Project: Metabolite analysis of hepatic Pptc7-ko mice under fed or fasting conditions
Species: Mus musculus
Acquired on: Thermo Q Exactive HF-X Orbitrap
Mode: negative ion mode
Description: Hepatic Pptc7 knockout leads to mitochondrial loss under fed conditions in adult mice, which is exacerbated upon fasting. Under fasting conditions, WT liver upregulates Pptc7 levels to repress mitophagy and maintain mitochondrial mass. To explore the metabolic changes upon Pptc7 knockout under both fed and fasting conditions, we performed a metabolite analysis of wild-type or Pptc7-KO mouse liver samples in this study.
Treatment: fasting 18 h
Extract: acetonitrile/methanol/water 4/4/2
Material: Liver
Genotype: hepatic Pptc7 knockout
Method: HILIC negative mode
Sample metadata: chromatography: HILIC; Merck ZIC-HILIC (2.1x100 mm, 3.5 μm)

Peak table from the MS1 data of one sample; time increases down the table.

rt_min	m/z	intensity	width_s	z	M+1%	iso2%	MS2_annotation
0.07	314.9274	8.7e6	30	-	-	-
0.16	143.9904	9.1e6	29	-	-	-
0.23	141.0159	6.2e7	30	1	4	-
0.30	112.9845	7.4e6	26	-	-	-
0.41	495.2784	9.0e6	2	1	30	-
0.42	493.2626	1.2e7	3	1	28	-
0.42	188.1106	1.0e7	4	1	8	-
0.42	220.0829	8.3e6	3	1	9	8
0.42	473.2822	3.2e7	2	1	29	19
0.42	321.2101	7.7e6	2	1	20	-
0.43	465.3038	6.9e8	2	1	30	3
0.43	309.1737	1.1e8	2	1	14	-
0.43	293.1789	9.2e7	2	1	14	4
0.43	463.2884	3.2e7	2	1	30	-
0.43	328.0534	2.5e7	2	1	13	17
0.43	337.2050	2.4e7	2	1	17	-
0.43	477.3037	2.1e7	2	1	31	-
0.43	479.3196	1.4e7	2	1	36	-
0.43	485.2808	9.9e6	3	1	30	6
0.43	312.0935	9.1e6	3	1	14	-
0.43	204.0879	8.0e6	2	-	-	-
0.43	547.3069	7.9e6	2	1	35	-
0.43	493.3352	5.6e6	2	-	-	-
0.44	265.1476	3.5e8	2	1	13	4
0.44	296.0991	8.2e7	2	1	11	9
0.44	353.1999	6.4e7	2	1	17	4
0.44	497.2938	1.4e7	3	1	34	-
0.44	381.2311	1.3e7	2	1	20	-
0.44	425.2573	8.0e6	2	-	-	-
0.44	172.1334	6.9e6	2	-	-	-
0.44	116.9275	6.1e6	28	-	-	-
0.45	146.9649	7.4e7	31	-	-	-
0.45	397.2259	3.0e7	2	1	20	-
0.45	312.0765	2.9e7	4	1	19	12
0.45	450.2891	5.6e6	2	1	17	-
0.46	574.4508	8.6e7	2	1	35	6
0.46	325.1838	8.4e7	2	1	19	4
0.46	432.2783	5.1e7	2	1	25	-
0.46	339.1994	4.8e7	2	1	20	-
0.46	588.4663	4.5e7	2	1	36	-
0.46	481.2989	2.5e7	2	1	26	-
0.46	616.4613	2.1e7	2	1	39	-
0.46	560.4348	1.7e7	2	-	-	-
0.46	441.2522	1.6e7	2	-	-	-
0.46	409.2260	1.5e7	3	-	-	-
0.46	250.1444	1.4e7	2	-	-	-
0.46	239.0592	1.0e7	4	-	-	-
0.46	89.0233	7.9e6	31	-	-	-
0.46	223.0277	7.3e6	4	-	-	-
0.46	602.4813	6.8e6	2	-	-	-
0.46	459.3264	6.3e6	2	1	36	-
0.46	483.3144	6.2e6	2	-	-	-
0.46	695.3117	6.2e6	2	-	-	-
0.47	311.1683	7.2e7	2	1	18	4
0.47	155.0007	5.4e7	30	-	-	-
0.47	297.1526	2.5e7	2	1	15	-
0.47	602.4456	2.5e7	2	1	39	-
0.47	405.2216	1.9e7	3	1	25	-
0.47	655.4214	1.2e7	3	1	43	12
0.47	165.0399	7.9e6	3	-	-	-
0.47	277.1442	6.6e6	2	-	-	-
0.48	604.4614	5.2e7	3	1	40	7
0.48	390.2394	4.8e7	2	1	22	4
0.48	618.4769	4.8e7	2	1	34	7
0.48	249.1492	2.3e7	2	-	-	-
0.48	301.1587	2.0e7	2	1	28	-
0.48	233.1542	2.0e7	2	1	16	-
0.48	268.0315	1.8e7	3	-	-	-
0.48	378.2315	9.5e6	2	-	-	-
0.48	632.4923	6.4e6	2	-	-	-
0.48	205.1591	6.0e6	2	-	-	-
0.48	344.0293	5.6e6	2	-	-	-
0.48	374.2445	2.1e9	3	1	23	3
0.48	434.2654	2.3e8	3	1	24	4
0.48	437.2400	5.5e7	4	1	25	4
0.48	417.2502	3.3e7	3	1	22	-
0.48	244.1009	2.0e7	2	-	-	-
0.48	590.4457	1.6e7	2	1	40	-
0.48	211.1333	1.4e7	2	-	-	-
0.48	373.7763	1.2e7	3	1	24	-
0.48	395.2431	9.0e6	2	1	19	-
0.48	295.1152	8.8e6	2	-	-	-
0.48	419.2107	7.5e6	2	-	-	-
0.48	236.0957	6.7e6	2	-	-	-
0.48	388.1552	5.8e6	3	1	32	-
0.48	283.1102	5.8e6	2	-	-	-
0.49	377.0694	4.0e7	3	1	19	3
0.49	333.9879	2.5e7	3	-	-	-	C11H12NO5S3-
0.49	367.2849	1.6e7	3	1	27	-
0.49	275.1682	1.5e7	2	1	10	47
0.49	350.2003	1.1e7	2	-	-	-
0.49	749.4968	1.1e7	2	-	-	-
0.50	289.9618	4.6e8	3	1	9	13
0.50	165.9781	1.2e8	3	1	7	9
0.50	172.9570	4.8e7	5	-	-	-
0.50	252.0366	2.8e7	3	1	7	9
0.50	339.2535	2.0e7	3	1	22	-
0.50	410.2210	1.5e7	3	1	21	-
0.50	242.0818	1.4e7	2	-	-	-
0.50	653.3010	1.2e7	2	1	39	-
